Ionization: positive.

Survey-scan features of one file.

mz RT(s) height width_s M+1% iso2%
549.484 1063 3.5e1 5 - -
1222.639 1063 3.1e1 10 - -
659.567 1063 2.7e1 6 - -
1043.720 1063 2.6e1 5 - -
744.674 1063 2.4e1 5 - -
1181.646 1063 2.1e1 6 - -
582.816 1063 1.6e1 5 - -
469.893 1063 7.4e1 13 - -
644.553 1063 5.9e1 6 - -
1285.659 1063 3.3e1 3 - -
508.451 1063 3.2e1 6 - -
655.539 1063 2.7e1 4 - -
975.722 1063 2.3e1 6 - -
541.516 1063 2.3e1 4 - -
338.323 1063 2.0e1 2 - -
673.841 1064 6.6e1 7 - -
588.508 1064 4.8e1 4 - -
700.600 1064 4.6e1 5 - -
526.496 1064 4.2e1 6 - -
1210.610 1064 3.6e1 10 - -
651.605 1064 3.4e1 6 - -
510.468 1064 3.4e1 5 - -
977.680 1064 3.2e1 7 - -
671.565 1064 2.8e1 4 - -
701.631 1064 2.2e1 3 - -
525.487 1064 1.6e1 4 - -
646.579 1064 7.8e1 5 - -
638.590 1064 6.4e1 5 - -
591.513 1064 5.1e1 4 - -
589.506 1064 5.1e1 4 - -
548.475 1064 4.9e1 7 - -
574.491 1064 4.5e1 6 - -
561.479 1064 2.8e1 5 - -
567.857 1064 2.3e1 9 - -
722.372 1064 1.5e1 4 - -
616.538 1065 6.3e1 5 - -
554.520 1065 5.7e1 11 - -
649.595 1065 5.0e1 9 - -
684.593 1065 4.5e1 8 - -
704.642 1065 4.4e1 5 - -
539.490 1065 3.2e1 4 - -
679.637 1065 3.1e1 3 - -
585.476 1065 2.7e1 7 - -
650.610 1065 7.9e1 6 - -
564.510 1065 7.1e1 7 - -
576.506 1065 6.9e1 8 - -
676.613 1065 6.4e1 3 - -
628.530 1065 5.6e1 5 - -
617.538 1065 5.0e1 6 - -
565.510 1065 4.9e1 7 - -
672.594 1065 4.6e1 3 - -
540.503 1065 4.5e1 7 - -
642.544 1065 3.5e1 4 - -
841.738 1065 3.4e1 5 - -
570.549 1065 3.3e1 7 - -
530.802 1065 2.8e1 3 - -
726.610 1065 2.7e1 7 - -
229.134 1065 2.6e1 3 - -
521.450 1065 2.3e1 8 - -
909.683 1065 2.1e1 4 - -
624.603 1066 7.6e1 5 - -
566.523 1066 7.5e1 8 - -
658.570 1066 5.7e1 4 - -
522.469 1066 4.8e1 3 - -
600.499 1066 4.1e1 5 - -
631.546 1066 4.0e1 6 - -
496.454 1066 2.3e1 6 - -
580.535 1066 7.9e1 3 - -
582.549 1066 7.7e1 3 - -
686.595 1066 6.0e1 3 - -
593.530 1066 5.0e1 3 - -
692.658 1066 4.9e1 2 - -
673.829 1066 4.5e1 4 - -
629.528 1066 4.3e1 5 - -
809.779 1066 4.2e1 3 - -
698.595 1066 3.5e1 5 - -
537.483 1066 3.1e1 4 - -
215.125 1066 2.9e1 7 - -
657.558 1066 2.6e1 5 - -
568.536 1067 6.7e1 18 - -
590.518 1067 6.6e1 8 - -
510.458 1067 4.1e1 3 - -
586.478 1067 4.0e1 4 - -
553.519 1067 3.4e1 3 - -
681.651 1067 2.1e1 5 - -
647.575 1068 4.1e1 6 - -
105.962 1069 4.9e1 8 - -
190.977 1069 8.0e1 2 - -
308.880 1069 7.9e1 3 - -
102.512 1069 6.2e1 2 - -
114.020 1069 2.9e1 2 - -
137.967 1070 6.2e1 4 - -
117.966 1070 4.4e1 3 - -
520.689 1070 2.8e1 5 - -
165.983 1070 7.7e1 6 - -
158.003 1070 7.2e1 6 - -
178.992 1070 3.3e1 4 - -
114.977 1070 2.8e1 4 - -
250.885 1070 1.7e1 3 - -
358.794 1071 4.2e1 8 - -
112.965 1071 4.8e1 4 - -
108.969 1071 1.9e1 5 - -
139.470 1072 2.7e1 4 - -
217.864 1072 2.6e1 5 - -
225.887 1072 2.4e1 3 - -
353.816 1073 5.8e1 2 - -
425.736 1073 4.3e1 4 - -
283.900 1073 2.7e1 4 - -
396.726 1073 5.4e1 4 - -
174.955 1073 3.4e1 4 - -
239.882 1074 7.7e1 6 - -
131.934 1074 5.5e1 4 - -
172.955 1074 5.4e1 4 - -
293.848 1074 2.6e1 7 - -
169.979 1075 6.0e1 13 - -
112.961 1075 4.9e1 5 - -
156.969 1075 4.6e1 3 - -
125.969 1075 3.1e1 2 - -
259.879 1075 4.1e1 2 - -
300.885 1075 3.5e1 4 - -
421.778 1075 2.9e1 3 - -
163.989 1075 2.2e1 7 - -
109.026 1075 1.5e1 6 - -
171.992 1076 7.1e1 14 - -
270.882 1076 6.0e1 5 - -
149.958 1076 4.9e1 9 - -
494.779 1076 2.6e1 3 - -
199.980 1076 2.5e1 7 - -
114.971 1076 6.9e1 16 - -
139.965 1076 5.8e1 5 - -
299.886 1076 3.6e1 5 - -
143.040 1076 1.5e1 4 - -
159.967 1077 6.4e1 5 - -
275.881 1077 5.9e1 6 - -
126.967 1077 4.5e1 5 - -
363.777 1077 3.3e1 6 - -
102.020 1077 2.8e1 8 - -
163.994 1077 2.1e1 6 - -
408.767 1077 4.5e1 3 - -
112.964 1078 6.2e1 18 - -
287.878 1078 5.5e1 4 - -
259.875 1078 3.6e1 5 - -
146.977 1078 2.9e1 8 - -
110.523 1079 3.5e1 13 - -
122.966 1079 1.4e1 4 - -
147.971 1079 7.0e1 13 - -
455.744 1079 3.1e1 4 - -
453.759 1079 2.2e1 4 - -
206.429 1079 1.6e1 3 - -
338.827 1080 4.5e1 5 - -
144.984 1080 3.0e1 8 - -
159.969 1080 6.0e1 11 - -
117.940 1080 3.0e1 10 - -
165.448 1080 2.6e1 4 - -
236.937 1080 2.1e1 10 - -
210.917 1081 2.7e1 3 - -
193.921 1081 7.8e1 4 - -
185.957 1081 3.8e1 5 12 -
184.979 1081 3.4e1 5 - -
415.731 1081 1.8e1 4 - -
414.719 1082 4.8e1 9 - -
115.969 1082 4.3e1 3 - -
139.969 1082 6.9e1 19 - -
310.835 1082 3.9e1 10 - -
109.022 1082 1.5e1 2 - -
293.836 1083 3.7e1 5 - -
131.936 1083 2.2e1 6 - -
125.475 1083 2.0e1 10 - -
260.872 1083 2.0e1 5 - -
386.811 1083 1.7e1 6 - -
153.946 1083 1.3e1 8 - -
275.881 1083 3.9e1 3 - -
241.882 1083 3.3e1 7 - -
172.958 1083 1.3e1 10 - -
115.972 1084 3.7e1 8 - -
140.959 1084 2.8e1 4 - -
127.459 1084 2.5e1 9 - -
138.998 1084 1.6e1 3 - -
126.969 1085 2.2e1 6 - -
334.857 1085 5.8e1 7 - -
287.878 1085 5.5e1 6 - -
131.970 1085 2.3e1 4 - -
165.449 1086 3.3e1 13 - -
193.918 1086 8.0e1 5 - -
363.779 1086 3.6e1 6 - -
414.725 1087 4.2e1 6 - -
145.929 1087 3.1e1 4 - -
256.880 1088 2.0e1 6 - -
288.884 1088 1.7e1 6 - -
412.733 1088 1.7e1 5 - -
276.888 1088 1.8e1 5 - -
414.719 1089 3.8e1 4 - -
453.759 1089 1.4e1 8 - -
111.974 1090 6.8e1 12 - -
140.998 1090 1.6e1 11 - -
193.920 1090 6.3e1 7 - -
293.838 1090 4.1e1 6 - -
275.886 1091 3.3e1 4 - -
117.940 1091 2.8e1 5 - -
304.883 1091 2.1e1 4 - -
480.691 1091 1.5e1 5 - -
363.778 1092 4.0e1 2 - -
408.768 1092 3.6e1 11 - -
165.452 1092 2.5e1 6 - -
244.861 1092 2.5e1 7 - -
318.781 1092 2.4e1 5 - -
154.987 1093 6.6e1 5 - -
140.964 1093 1.8e1 5 - -
142.964 1093 6.8e1 26 - -
114.971 1093 6.0e1 7 - -
143.964 1093 4.6e1 12 - -
115.970 1094 2.9e1 13 - -
303.868 1094 2.3e1 4 - -
110.020 1095 2.8e1 5 - -
363.779 1096 2.9e1 7 - -
415.735 1096 1.3e1 6 - -
143.961 1097 4.5e1 22 - -
414.726 1098 2.2e1 3 - -
156.975 1098 1.4e1 6 - -
142.962 1098 5.9e1 21 - -
140.958 1098 1.7e1 3 - -
304.882 1100 1.5e1 5 - -
287.876 1101 3.1e1 8 - -
117.937 1101 2.2e1 6 - -
193.921 1102 4.6e1 6 - -
111.021 1102 1.7e1 9 - -
114.973 1103 3.5e1 7 - -
135.948 1104 1.6e1 6 - -
263.860 1105 2.9e1 5 - -
117.941 1108 3.2e1 14 - -
193.922 1109 3.1e1 9 - -
241.878 1109 1.7e1 3 - -
112.958 1109 1.5e1 6 - -
100.940 1109 1.8e1 4 - -
111.974 1111 1.8e1 5 - -
107.956 1111 1.7e1 6 - -
128.954 1112 5.4e1 27 - -
139.968 1112 4.9e1 3 - -
163.946 1112 1.4e1 7 - -
140.962 1112 1.4e1 6 - -
143.960 1114 4.6e1 13 - -
157.999 1114 2.2e1 5 - -
107.953 1115 2.2e1 4 - -
112.961 1115 1.5e1 7 - -
130.969 1116 6.0e1 19 - -
258.876 1116 4.6e1 17 - -
246.857 1116 3.4e1 8 - -
100.938 1117 2.2e1 22 - -
182.974 1118 2.8e1 8 - -
107.957 1118 2.3e1 5 - -
263.855 1118 2.0e1 6 - -
193.920 1121 2.1e1 5 - -
117.940 1122 4.4e1 13 - -
186.956 1123 2.7e1 7 - -
135.947 1123 3.2e1 18 - -
118.948 1125 6.5e1 10 - -
145.933 1125 4.5e1 4 - -
117.937 1125 3.7e1 8 - -
145.937 1127 3.5e1 7 - -
146.941 1128 3.0e1 6 - -
107.958 1130 2.9e1 5 - -
139.964 1130 2.5e1 4 - -
118.946 1131 6.3e1 33 - -
258.871 1131 2.6e1 4 - -
143.961 1132 4.6e1 7 - -
246.852 1132 1.8e1 5 - -
258.878 1134 2.2e1 6 - -
163.941 1134 1.5e1 9 - -
118.947 1136 7.6e1 32 - -
142.962 1136 2.6e1 5 - -
107.956 1136 2.5e1 5 - -
246.856 1138 1.7e1 8 - -
145.937 1139 4.1e1 4 - -
143.963 1140 4.8e1 4 - -
100.938 1140 2.0e1 15 - -
143.959 1141 4.4e1 8 - -
186.955 1142 3.3e1 18 - -
107.957 1143 2.6e1 7 - -
182.967 1144 1.6e1 9 - -
106.996 1144 1.4e1 10 - -
142.964 1148 2.4e1 10 - -
143.963 1149 3.3e1 5 - -
112.960 1149 1.3e1 3 - -
163.948 1150 1.5e1 4 - -
145.933 1151 4.7e1 18 - -
146.942 1151 2.5e1 8 - -
163.938 1154 1.4e1 5 - -
258.878 1157 1.9e1 12 - -
163.942 1157 1.8e1 9 - -
145.937 1157 4.4e1 16 - -
143.960 1157 3.5e1 12 - -
100.935 1157 1.7e1 4 - -
107.953 1158 1.8e1 8 - -
159.962 1159 1.4e1 5 - -
130.969 1159 3.4e1 7 - -
186.961 1159 2.7e1 5 - -
128.956 1162 3.6e1 3 - -
163.940 1164 2.0e1 4 - -
130.968 1166 2.9e1 3 - -
